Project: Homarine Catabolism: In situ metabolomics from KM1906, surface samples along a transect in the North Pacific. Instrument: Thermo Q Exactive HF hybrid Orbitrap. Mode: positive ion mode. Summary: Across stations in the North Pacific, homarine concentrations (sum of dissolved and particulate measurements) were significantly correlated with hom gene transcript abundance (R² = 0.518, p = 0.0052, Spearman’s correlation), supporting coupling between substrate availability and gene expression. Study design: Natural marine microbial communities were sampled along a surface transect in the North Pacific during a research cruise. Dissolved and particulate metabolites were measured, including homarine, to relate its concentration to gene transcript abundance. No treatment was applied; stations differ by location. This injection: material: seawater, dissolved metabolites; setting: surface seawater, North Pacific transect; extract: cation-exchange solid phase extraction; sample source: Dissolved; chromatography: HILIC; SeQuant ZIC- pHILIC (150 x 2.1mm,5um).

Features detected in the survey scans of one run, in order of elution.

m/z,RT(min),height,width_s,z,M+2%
107.061,4.35,4.3e4,10,-,-
96.056,4.35,4.1e4,17,-,-
84.056,4.35,3.7e4,9,-,-
120.056,4.35,3.6e4,14,-,-
123.056,4.35,2.6e4,23,-,-
137.057,4.35,2.3e4,7,-,-
106.066,4.35,2.2e4,27,-,-
113.046,4.35,2.1e4,6,-,-
84.081,4.35,2.0e4,14,-,-
73.040,4.35,2.0e4,28,-,-
159.022,4.35,1.9e4,8,-,-
108.045,4.35,1.5e4,30,-,-
122.072,4.35,1.4e4,14,-,-
139.050,4.37,6.7e4,35,-,-
105.070,4.37,1.7e4,35,-,-
70.041,4.37,1.7e4,19,-,-
170.154,4.37,1.6e4,25,-,-
139.112,4.37,1.5e4,27,-,-
127.112,4.37,1.4e4,9,-,-
185.117,4.37,1.4e4,15,-,-
123.115,4.38,4.6e4,39,-,-
69.045,4.38,3.7e4,24,-,-
255.075,4.38,1.5e4,19,-,-
255.947,4.40,2.1e4,29,-,-
112.051,4.41,3.5e4,51,-,-
388.212,4.41,2.6e4,30,-,-
227.201,4.41,2.0e4,63,-,-
148.039,4.41,1.7e4,13,-,-
164.107,4.41,1.7e4,7,-,-
180.982,4.41,1.6e4,33,-,-
126.066,4.41,1.6e4,20,-,-
188.128,4.41,1.5e4,21,-,-
152.071,4.41,1.5e4,11,-,-
219.048,4.43,2.2e4,77,-,-
156.991,4.43,1.8e4,49,-,-
262.238,4.43,1.7e4,7,-,-
371.327,4.43,1.7e4,37,-,-
213.114,4.43,1.5e4,16,-,-
191.053,4.44,2.2e4,47,-,-
95.019,4.44,2.0e4,146,-,-
